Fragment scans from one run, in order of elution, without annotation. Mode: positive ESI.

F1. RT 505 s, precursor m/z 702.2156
over 40% at m/z 299.0497, 355.0607.
10 to 40% at m/z 223.0457, 225.0257, 281.0377, 284.9963, 300.0503, 341.0085, 356.0612, 357.0586, 359.0197, 360.0198, 371.0927, 429.0829.
up to 10% at m/z 149.0195, 167.0322, 224.0468, 266.9850, 297.0700, 361.0180, 372.0930, 430.0843.

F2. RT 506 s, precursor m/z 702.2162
over 40% at m/z 299.0494, 355.0606, 359.0195.
10 to 40% at m/z 223.0456, 225.0259, 281.0376, 284.9966, 300.0504, 341.0079, 356.0613, 357.0586, 360.0201, 371.0927, 429.0829.
up to 10% at m/z 149.0198, 167.0330, 224.0467, 266.9851, 297.0696, 361.0172, 372.0938, 430.0838.

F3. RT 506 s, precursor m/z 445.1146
over 40% at m/z 149.0193, 167.0325, 225.0252, 341.0077, 359.0188.
10 to 40% at m/z 73.0105, 91.0239, 140.9896, 147.0403, 150.0210, 207.0125, 223.0459, 226.0254, 284.9959, 293.1591, 299.0492, 324.9767, 342.0081, 342.9896, 360.0199, 361.0186, 442.3626.

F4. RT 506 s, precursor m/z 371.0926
over 40% at m/z 266.9847, 284.9962.
10 to 40% at m/z 73.0106, 149.0202, 268.9653, 281.0386, 283.0182, 285.9969, 286.9948, 299.0494.
up to 10% at m/z 91.0237, 167.0329, 225.0244, 250.9514, 265.0063, 267.9850, 269.9648, 282.0373, 284.0202, 300.0511, 303.0085, 355.0613.

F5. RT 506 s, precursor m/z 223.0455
over 40% at m/z 190.9802, 207.0129, 208.9925.
10 to 40% at m/z 208.0140, 209.9923.
up to 10% at m/z 73.0103, 91.0237, 132.9860, 149.0196, 150.9986, 164.9618, 169.0112, 170.9926, 189.0051, 191.9812, 192.9771, 194.9755, 196.9549, 197.9536, 210.9912, 212.9885, 214.9674.

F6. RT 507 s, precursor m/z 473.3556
over 40% at m/z 473.3556.
10 to 40% at m/z 401.2953, 402.2992.
up to 10% at m/z 139.0102, 191.0471, 192.0503, 205.0635, 357.3030, 358.3051, 403.3010, 429.3115, 431.3275, 455.3439, 456.3467, 470.3472, 471.3299, 471.3756.

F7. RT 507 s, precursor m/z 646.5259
over 40% at m/z 310.2255, 311.2103.
10 to 40% at m/z 100.0076, 197.1696, 275.1869, 292.2138, 293.1987, 300.2772, 312.2137, 328.2376, 346.2488, 610.5034, 628.5151.
up to 10% at m/z 118.0204, 222.2029, 251.1847, 264.2178, 329.2418, 592.4909, 611.5081, 629.5184, 646.5259.

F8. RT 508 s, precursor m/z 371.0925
over 40% at m/z 266.9848, 284.9959.
10 to 40% at m/z 73.0103, 149.0191, 225.0251, 268.9644, 281.0382, 285.9977, 286.9940, 299.0500, 303.0092.
up to 10% at m/z 91.0240, 167.0324, 250.9522, 267.9853, 269.9609, 270.9624, 283.0187, 300.0509, 301.0457, 355.0593, 368.2891.

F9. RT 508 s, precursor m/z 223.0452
over 40% at m/z 190.9809, 207.0131, 208.9923.
up to 10% at m/z 73.0113, 91.0221, 102.9177, 136.9819, 151.0014, 162.9493, 164.0162, 165.0149, 169.0128, 170.9879, 178.9778, 191.9812, 192.9773, 194.9747, 196.9570, 208.0130, 209.9942, 210.9887, 212.9872.

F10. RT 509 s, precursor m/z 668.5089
over 40% at m/z 668.5080.
10 to 40% at m/z 359.0191.
up to 10% at m/z 73.0107, 128.0428, 149.0196, 167.0324, 221.0660, 225.0255, 239.0784, 272.2435, 284.9963, 299.0496, 341.0080, 342.0079, 355.0607, 356.0600, 360.0201, 361.0184, 381.3032, 427.3106, 429.0830, 430.0827.

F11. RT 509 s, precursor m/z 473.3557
over 40% at m/z 401.2953, 473.3556.
10 to 40% at m/z 402.2995.
up to 10% at m/z 139.0098, 173.1059, 177.1405, 191.0471, 357.3056, 403.3016, 413.3279, 429.3121, 431.3283, 433.3523, 454.3247, 455.3467, 456.3472, 470.2541, 470.3452, 470.4656, 471.3244, 471.3751, 471.4317.

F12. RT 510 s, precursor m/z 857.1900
over 40% at m/z 857.1899.
up to 10% at m/z 223.0447, 224.0467, 225.0374, 281.0391, 299.0504, 300.0503, 301.0466, 355.0614, 356.0603, 357.0596, 358.0601, 359.0189, 360.0178, 361.0188, 371.0908, 372.0935, 373.0911, 429.0822, 430.0818, 431.0824, 473.3548.

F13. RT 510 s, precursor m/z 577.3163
over 40% at m/z 535.2678, 577.3161.
10 to 40% at m/z 536.2720.
up to 10% at m/z 149.0201, 167.0327, 433.1972, 434.2378, 435.2475, 436.2505, 447.2137, 448.2188, 461.2310, 462.2312, 506.2294, 507.2716, 508.2754, 517.2595, 534.2598, 537.2747, 549.3190, 550.3214, 575.4553.

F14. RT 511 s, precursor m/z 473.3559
over 40% at m/z 401.2955, 473.3554.
10 to 40% at m/z 402.2988.
up to 10% at m/z 139.0099, 191.0477, 205.0635, 357.3032, 358.3064, 403.3006, 431.3316, 455.3449, 456.3501, 471.3745.

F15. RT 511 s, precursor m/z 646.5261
over 40% at m/z 311.2101.
10 to 40% at m/z 197.1698, 292.2146, 293.2009, 300.2774, 310.2252, 312.2137, 328.2368, 346.2472, 592.4932, 610.5034, 611.5032, 628.5167, 646.5209.
up to 10% at m/z 100.0078, 118.0204, 233.1715, 265.2013, 275.1863, 364.2629, 629.5187, 643.4648.

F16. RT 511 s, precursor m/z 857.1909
over 40% at m/z 857.1907.
up to 10% at m/z 223.0443, 224.0473, 225.0420, 284.9968, 297.0684, 299.0506, 300.0511, 355.0604, 356.0609, 357.0593, 359.0173, 361.0184, 371.0905, 373.0881, 429.0827, 430.0849, 431.0746, 473.3552, 474.3612, 854.6331, 855.2096.

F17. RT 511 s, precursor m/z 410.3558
over 40% at m/z 350.2953, 368.3094, 410.3539.
10 to 40% at m/z 81.0356, 105.0390, 109.0715, 125.0309, 304.2879, 310.2610, 322.3009, 324.3147, 351.2977, 369.3136, 390.3361.
up to 10% at m/z 84.0469, 95.0530, 99.0118, 161.1102, 264.2550, 408.2635, 408.3238, 408.3520.

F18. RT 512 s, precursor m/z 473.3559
over 40% at m/z 401.2953, 473.3551.
10 to 40% at m/z 139.0100, 402.2981.
up to 10% at m/z 95.0529, 109.0705, 140.0143, 191.0470, 208.0415, 357.3025, 358.3081, 403.3030, 411.3571, 413.3345, 429.3603, 430.3741, 431.3291, 455.3448, 456.3462, 471.3367, 471.3634.

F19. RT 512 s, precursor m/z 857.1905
over 40% at m/z 857.1906.
up to 10% at m/z 223.0456, 224.0461, 225.0402, 299.0494, 300.0491, 301.0494, 355.0618, 356.0620, 357.0590, 358.0608, 359.0213, 361.0167, 371.0910, 373.0913, 429.0825, 430.0800, 431.0809, 854.6344, 855.1817, 855.2244, 855.6356.

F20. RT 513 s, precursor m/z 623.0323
over 40% at m/z 540.0035, 623.0320.
10 to 40% at m/z 393.9632, 413.9695, 455.9823, 475.9883, 477.9857, 558.0144.
up to 10% at m/z 289.9284, 298.2609, 331.9436, 351.9506, 353.9473, 355.0605, 415.9643, 457.9770, 541.0065.

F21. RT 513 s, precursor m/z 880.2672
over 40% at m/z 223.0453, 299.0509, 355.0603, 876.5447, 877.5455.
10 to 40% at m/z 167.0336, 264.2571, 300.0509, 356.0592, 357.0607, 359.0193, 360.0256, 371.0923, 372.0963, 429.0809, 430.0849, 431.0807, 445.1122, 473.3581, 877.6240, 878.5793, 878.6283.

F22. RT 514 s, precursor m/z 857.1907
over 40% at m/z 857.1906.
up to 10% at m/z 223.0463, 224.0475, 281.0365, 299.0497, 300.0494, 301.0494, 355.0602, 356.0623, 357.0595, 358.0574, 359.0212, 360.0199, 361.0171, 371.0937, 373.0898, 429.0826, 430.0852, 431.0816, 854.6424, 855.2209, 855.6438.

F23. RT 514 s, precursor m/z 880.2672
over 40% at m/z 355.0597, 876.5442, 877.5453.
10 to 40% at m/z 223.0458, 299.0495, 356.0631, 371.0955, 429.0837, 713.5524, 861.1709, 878.5484.
up to 10% at m/z 167.0310, 357.0577, 372.0908, 430.0828, 473.3537, 491.0593, 565.0778, 709.1730, 714.5534, 863.1613, 877.6526.

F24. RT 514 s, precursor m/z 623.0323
over 40% at m/z 540.0037, 623.0319.
10 to 40% at m/z 264.2532, 393.9641, 455.9843, 475.9910, 477.9848, 558.0136.
up to 10% at m/z 289.9294, 331.9431, 351.9522, 413.9696, 415.9659, 457.9799, 541.0071.

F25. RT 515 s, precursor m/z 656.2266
over 40% at m/z 653.5160.
10 to 40% at m/z 254.2341, 355.0592, 652.5116, 654.5159.
up to 10% at m/z 142.9133, 167.0325, 264.2527, 284.9984, 299.0506, 326.2961, 327.2955, 352.2744, 353.2806, 356.0612, 357.0578, 359.0187, 371.0994, 377.2563, 399.2346, 622.4122, 637.4650.

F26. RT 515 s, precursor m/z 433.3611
over 40% at m/z 99.0122, 151.0502, 155.0457, 391.3495, 415.3510, 433.3568.
10 to 40% at m/z 81.0354, 95.0531, 109.0712, 121.0731, 133.0741, 139.0484, 153.0670, 163.1238, 165.0662, 319.2877, 349.3360, 361.3008, 363.3657, 377.3340, 392.3502, 431.3285.

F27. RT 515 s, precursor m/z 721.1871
over 40% at m/z 721.1863.
up to 10% at m/z 223.0457, 225.0434, 237.0640, 264.2532, 265.2556, 299.0581, 301.0443, 313.0631, 315.0664, 355.0635, 356.0614, 357.0629, 359.0176, 361.0147, 369.0765, 371.0748, 374.2927, 387.1087, 420.3000, 718.5378, 719.5602.

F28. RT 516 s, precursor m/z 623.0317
over 40% at m/z 540.0036, 623.0318.
10 to 40% at m/z 393.9622, 455.9818, 475.9892, 477.9842, 558.0148.
up to 10% at m/z 264.2530, 289.9298, 331.9429, 351.9505, 355.0610, 413.9684, 415.9689, 457.9804, 541.0060.

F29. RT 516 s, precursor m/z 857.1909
over 40% at m/z 854.6383, 857.1915.
10 to 40% at m/z 855.2297, 855.6429.
up to 10% at m/z 149.0188, 223.0445, 299.0452, 301.0474, 355.0608, 356.0671, 357.0588, 359.0286, 360.0203, 361.0193, 373.0929, 429.0847, 430.0802, 431.0789, 435.3372, 853.4833, 853.6158, 855.5209.

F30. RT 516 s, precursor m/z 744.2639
over 40% at m/z 299.0498, 355.0596, 742.5649.
10 to 40% at m/z 73.0106, 149.0201, 167.0309, 223.0468, 239.0792, 281.0366, 284.9957, 333.1899, 350.2956, 356.0580, 359.0193, 374.2966, 400.9761, 418.9893, 534.9654, 674.4978, 675.4981, 741.5581, 742.4992.

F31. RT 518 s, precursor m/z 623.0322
over 40% at m/z 540.0035, 623.0312.
10 to 40% at m/z 331.9427, 393.9620, 413.9705, 415.9660, 455.9808, 475.9906, 477.9850, 558.0153.
up to 10% at m/z 289.9296, 351.9496, 355.0603, 457.9772, 478.9854, 541.0046, 620.1133.

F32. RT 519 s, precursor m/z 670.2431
over 40% at m/z 237.0629, 299.0500, 355.0602, 359.0197.
10 to 40% at m/z 149.0197, 163.0365, 167.0327, 181.0491, 225.0237, 239.0780, 281.0378, 284.9972, 300.0484, 311.0869, 341.0070, 345.2279, 356.0636, 357.0580, 360.0208, 361.0168, 429.0832, 668.5134.

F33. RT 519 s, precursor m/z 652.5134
over 40% at m/z 649.1651, 652.5133.
10 to 40% at m/z 650.1652.
up to 10% at m/z 149.0197, 221.0653, 239.0771, 254.2343, 284.9948, 299.0491, 352.2386, 355.0599, 356.0610, 634.5024, 635.5089, 649.4281.

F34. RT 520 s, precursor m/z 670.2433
over 40% at m/z 225.0246, 237.0627, 239.0776, 299.0484, 355.0602, 359.0191.
10 to 40% at m/z 149.0203, 163.0365, 167.0320, 181.0490, 221.0670, 254.2318, 281.0368, 284.9955, 300.0499, 341.0072, 356.0615, 357.0586, 360.0198, 366.2902, 367.2942, 371.0916.

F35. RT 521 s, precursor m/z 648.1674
over 40% at m/z 648.1669.
10 to 40% at m/z 357.0586.
up to 10% at m/z 223.0459, 225.0413, 237.0623, 238.0640, 239.0606, 240.0615, 284.9966, 285.9980, 286.9949, 299.0495, 300.0506, 301.0470, 302.0477, 355.0600, 356.0613, 358.0591, 359.0572, 361.0168, 362.0172, 373.0920.

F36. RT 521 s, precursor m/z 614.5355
over 40% at m/z 296.2458.
10 to 40% at m/z 223.0459, 225.0253, 278.2338, 284.9964, 297.2490, 299.0491, 355.0603, 356.0607, 578.5129, 579.5168, 596.5245.
up to 10% at m/z 114.0252, 224.0469, 279.2346, 281.0382, 300.0498, 300.2776, 301.0472, 314.2565, 357.0591, 597.5275.

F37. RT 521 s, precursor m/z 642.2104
over 40% at m/z 237.0623, 299.0494, 355.0604.
10 to 40% at m/z 223.0455, 225.0254, 238.0635, 266.9845, 281.0373, 284.9961, 300.0499, 356.0612, 357.0580, 359.0190, 371.0926.
up to 10% at m/z 73.0104, 149.0197, 239.0637, 285.9973, 301.0474, 341.0077, 360.0199, 429.0830.

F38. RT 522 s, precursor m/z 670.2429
over 40% at m/z 254.2329, 255.2358, 359.0174, 366.2913, 367.2943.
10 to 40% at m/z 134.0694, 149.0205, 167.0327, 221.0662, 225.0249, 237.0614, 237.2044, 239.0770, 284.9968, 299.0491, 341.0076, 355.0597, 356.0624, 360.0213, 361.0184, 398.2988, 668.5078.

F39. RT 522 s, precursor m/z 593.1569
over 40% at m/z 284.9959, 299.0490, 355.0604.
10 to 40% at m/z 73.0108, 149.0198, 167.0320, 221.0662, 239.0784, 266.9844, 281.0371, 285.9952, 286.9950, 300.0500, 356.0608, 357.0583, 400.9776, 418.9885, 591.5305.
up to 10% at m/z 223.0465, 225.0257, 240.0813, 344.9676.

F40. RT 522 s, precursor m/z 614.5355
over 40% at m/z 296.2458.
10 to 40% at m/z 223.0454, 225.0251, 278.2340, 297.2491, 299.0484, 355.0604, 356.0598, 578.5140, 596.5252.
up to 10% at m/z 73.0107, 114.0250, 224.0469, 279.2334, 281.0364, 284.9945, 300.0484, 300.2767, 314.2570, 357.0581, 579.5164, 597.5297.

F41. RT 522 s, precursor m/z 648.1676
over 40% at m/z 648.1674.
10 to 40% at m/z 357.0579, 358.0610.
up to 10% at m/z 170.9471, 237.0623, 238.0640, 239.0606, 240.0668, 284.9968, 286.9922, 299.0498, 300.0499, 301.0467, 302.0469, 355.0594, 356.0614, 359.0597, 360.0207, 361.0158, 362.0208, 373.0898, 645.4805.

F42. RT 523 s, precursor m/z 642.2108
over 40% at m/z 237.0624, 299.0493, 355.0602.
10 to 40% at m/z 223.0455, 225.0257, 238.0635, 266.9842, 281.0378, 284.9962, 300.0496, 356.0607, 357.0594, 359.0192, 371.0918.
up to 10% at m/z 73.0106, 239.0642, 285.9968, 341.0068, 360.0186, 372.0936, 429.0815, 640.4434.

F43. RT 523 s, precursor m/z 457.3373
over 40% at m/z 120.9373, 233.0745, 345.2061, 457.3390.
10 to 40% at m/z 234.0788, 251.0871, 346.2111, 363.2198, 455.3315.
up to 10% at m/z 95.0526, 138.9494, 189.1091, 231.1215, 364.2208, 409.3504, 410.3491, 411.3603, 412.3635, 454.2534, 454.3031, 454.3907, 454.4340.

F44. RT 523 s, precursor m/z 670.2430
over 40% at m/z 134.0694, 254.2327, 355.0595, 359.0184, 360.0200, 366.2914.
10 to 40% at m/z 73.0108, 149.0192, 167.0312, 221.0670, 225.0252, 239.0779, 255.2372, 284.9956, 299.0491, 341.0052, 361.0165, 367.2963, 398.2962, 429.0837, 667.5220, 668.5135.

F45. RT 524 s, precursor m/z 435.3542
over 40% at m/z 98.9524, 433.4466.
10 to 40% at m/z 433.3423, 435.3572.
up to 10% at m/z 71.0489, 81.0350, 95.0525, 97.0703, 109.0698, 116.9654, 121.0734, 123.0887, 130.0582, 135.0906, 142.0948, 163.1245, 181.0483, 217.1736, 293.2835, 363.3670, 432.3473, 433.2487.

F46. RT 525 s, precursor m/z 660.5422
over 40% at m/z 325.2265.
10 to 40% at m/z 100.0077, 197.1699, 265.2015, 275.1865, 292.2149, 293.1990, 300.2774, 306.2314, 307.2149, 310.2263, 324.2432, 326.2301, 328.2375, 346.2488, 624.5205, 642.5320, 660.5421.
up to 10% at m/z 123.0154, 251.1852, 342.2537, 643.5333.

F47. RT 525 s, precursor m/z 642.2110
over 40% at m/z 237.0628, 299.0489, 355.0605.
10 to 40% at m/z 223.0460, 225.0251, 238.0620, 266.9842, 281.0381, 284.9959, 300.0486, 356.0619, 357.0580, 359.0182, 371.0922, 429.0823.
up to 10% at m/z 149.0202, 239.0625, 254.2324, 285.9977, 341.0084, 360.0194, 372.0939.

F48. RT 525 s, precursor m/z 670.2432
over 40% at m/z 350.2966, 359.0186.
10 to 40% at m/z 73.0101, 149.0195, 167.0317, 225.0253, 239.0785, 254.2318, 265.2385, 284.9951, 299.0485, 341.0082, 351.2985, 355.0600, 360.0207, 361.0200, 366.2923, 368.3058, 429.0844, 667.4426, 667.5104, 668.5110.

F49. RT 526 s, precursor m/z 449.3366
over 40% at m/z 171.0578, 187.0543, 225.0728, 253.1064.
10 to 40% at m/z 161.0354, 188.0573, 197.0762, 199.0551, 209.0763, 211.0561, 211.0929, 213.0730, 221.0779, 223.0942, 224.0653, 225.1094, 227.0890, 235.0949, 238.0819, 239.0892, 447.3651, 449.3363.

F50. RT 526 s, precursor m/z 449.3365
over 40% at m/z 187.0545, 225.0722, 253.1071.
10 to 40% at m/z 161.0356, 171.0575, 188.0578, 193.0787, 197.0773, 199.0551, 207.0961, 211.0565, 211.0926, 213.0723, 221.0783, 224.0650, 225.0258, 227.0883, 235.0952, 238.0826, 239.0905, 447.3640, 449.3402.

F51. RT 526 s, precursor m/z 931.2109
over 40% at m/z 931.2105.
up to 10% at m/z 223.0453, 225.0329, 281.0381, 284.9983, 297.0705, 299.0497, 300.0490, 301.0474, 355.0607, 356.0607, 357.0591, 358.0586, 359.0185, 360.0199, 361.0204, 371.0919, 372.0929, 373.0895, 429.0852, 430.0837, 431.0812.

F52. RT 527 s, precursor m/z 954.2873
over 40% at m/z 355.0614, 356.0607, 371.0927.
10 to 40% at m/z 223.0446, 281.0381, 284.9956, 297.0693, 299.0490, 357.0584, 359.0201, 372.0941, 373.0883, 429.0833, 430.0827, 445.1135.
up to 10% at m/z 225.0260, 300.0518, 358.0564, 361.0165, 431.0852, 446.1191, 951.2025.

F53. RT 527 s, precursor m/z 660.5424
over 40% at m/z 325.2255, 618.5078, 657.5031.
10 to 40% at m/z 97.0687, 197.1696, 254.2346, 264.2152, 265.2008, 275.1849, 293.2011, 306.2314, 307.2202, 310.2262, 324.2403, 326.2317, 328.2350, 350.2921, 619.5040, 657.4440, 658.4244, 658.4825, 658.5142.

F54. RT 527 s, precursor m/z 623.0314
over 40% at m/z 540.0046, 623.0324.
10 to 40% at m/z 350.2960, 393.9650, 413.9710, 415.9650, 455.9841, 475.9914, 477.9850, 558.0153.
up to 10% at m/z 289.9292, 331.9439, 351.3000, 351.9496, 353.9475, 457.9797, 478.9825, 541.0074, 621.4525.

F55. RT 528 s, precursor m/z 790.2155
over 40% at m/z 223.0443, 237.0627, 262.2388, 299.0489, 355.0608, 356.0613, 418.9909, 489.0508, 787.1854, 788.1865.
10 to 40% at m/z 149.0192, 265.2391, 281.0345, 357.0560, 394.3281, 429.0828, 544.5122, 562.5195, 787.5290, 787.5645, 788.5726, 790.2127.

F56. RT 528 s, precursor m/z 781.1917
over 40% at m/z 781.1913.
10 to 40% at m/z 355.0608, 357.0589.
up to 10% at m/z 223.0458, 224.0473, 225.0291, 281.0378, 284.9961, 299.0503, 300.0509, 301.0478, 356.0612, 358.0594, 359.0190, 360.0197, 361.0179, 371.0930, 372.0932, 373.0909, 429.0829, 430.0827, 431.0818.

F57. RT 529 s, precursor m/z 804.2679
over 40% at m/z 299.0497, 355.0613, 359.0211, 359.0431, 371.0935, 467.0958, 541.1204.
10 to 40% at m/z 149.0191, 223.0470, 225.0238, 281.0366, 301.0475, 356.0627, 357.0599, 360.0185, 429.0800, 430.0841, 467.3473, 542.1195, 543.1179, 594.9380, 801.1755.

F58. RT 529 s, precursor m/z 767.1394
over 40% at m/z 764.5680, 767.1395.
10 to 40% at m/z 765.5721.
up to 10% at m/z 149.0199, 167.0309, 223.0450, 299.0486, 300.0500, 322.2603, 355.0598, 356.0642, 357.0595, 394.3247, 402.9753, 417.0285, 418.9876, 419.9894, 420.9887, 480.3262, 491.0500, 720.5551, 721.5583.

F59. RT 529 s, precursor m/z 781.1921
over 40% at m/z 781.1922.
up to 10% at m/z 223.0458, 224.0469, 225.0367, 281.0377, 284.9968, 299.0501, 300.0500, 301.0474, 341.0087, 343.0056, 355.0608, 356.0614, 357.0591, 358.0594, 359.0197, 360.0200, 361.0177, 371.0929, 372.0938, 373.0906, 431.0812.

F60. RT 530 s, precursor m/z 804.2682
over 40% at m/z 299.0495, 355.0607, 359.0205, 359.0434, 371.0936, 467.0971, 541.1190.
10 to 40% at m/z 149.0190, 167.0321, 223.0463, 225.0252, 281.0388, 300.0499, 356.0614, 357.0585, 360.0208, 415.0302, 429.0836, 430.0847, 468.0989, 542.1197, 543.1165.

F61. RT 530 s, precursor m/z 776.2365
over 40% at m/z 299.0497, 355.0609.
10 to 40% at m/z 223.0458, 281.0377, 284.9965, 300.0507, 341.0081, 356.0616, 357.0591, 359.0197, 360.0205, 371.0927, 372.0936, 429.0829, 430.0837.
up to 10% at m/z 149.0198, 167.0324, 225.0263, 266.9846, 297.0700, 373.0861, 445.1148.

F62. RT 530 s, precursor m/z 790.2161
over 40% at m/z 787.1878.
10 to 40% at m/z 786.1890, 788.1878.
up to 10% at m/z 167.0334, 223.0457, 224.0461, 225.0278, 237.0641, 262.2381, 281.0381, 299.0498, 355.0619, 356.0606, 357.0569, 359.0226, 371.0921, 593.0694, 594.0731, 746.5745, 786.5942, 787.5980, 788.5840.

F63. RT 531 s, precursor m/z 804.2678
over 40% at m/z 299.0497, 355.0607, 359.0205, 541.1182.
10 to 40% at m/z 149.0191, 167.0321, 223.0462, 225.0251, 239.0788, 281.0372, 284.9967, 300.0504, 301.0484, 341.0080, 356.0613, 357.0593, 360.0199, 371.0923, 415.0306, 429.0824, 467.0974, 542.1197.

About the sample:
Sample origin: Rivulariaceae (cyanobacteria)
Mass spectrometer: maXis
Study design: Extracts and solid-phase extraction (SPE) fractions of cyanobacteria (Rivulariaceae) were analysed by LC-MS/MS for molecular networking. The runs include crude extracts, SPE fractions, methanol blanks and QC samples; no treatment comparison is designed.
Sample: method: C18 reversed phase LC-MS/MS, maXis Q-TOF, ESI; extract: crude extract
Study: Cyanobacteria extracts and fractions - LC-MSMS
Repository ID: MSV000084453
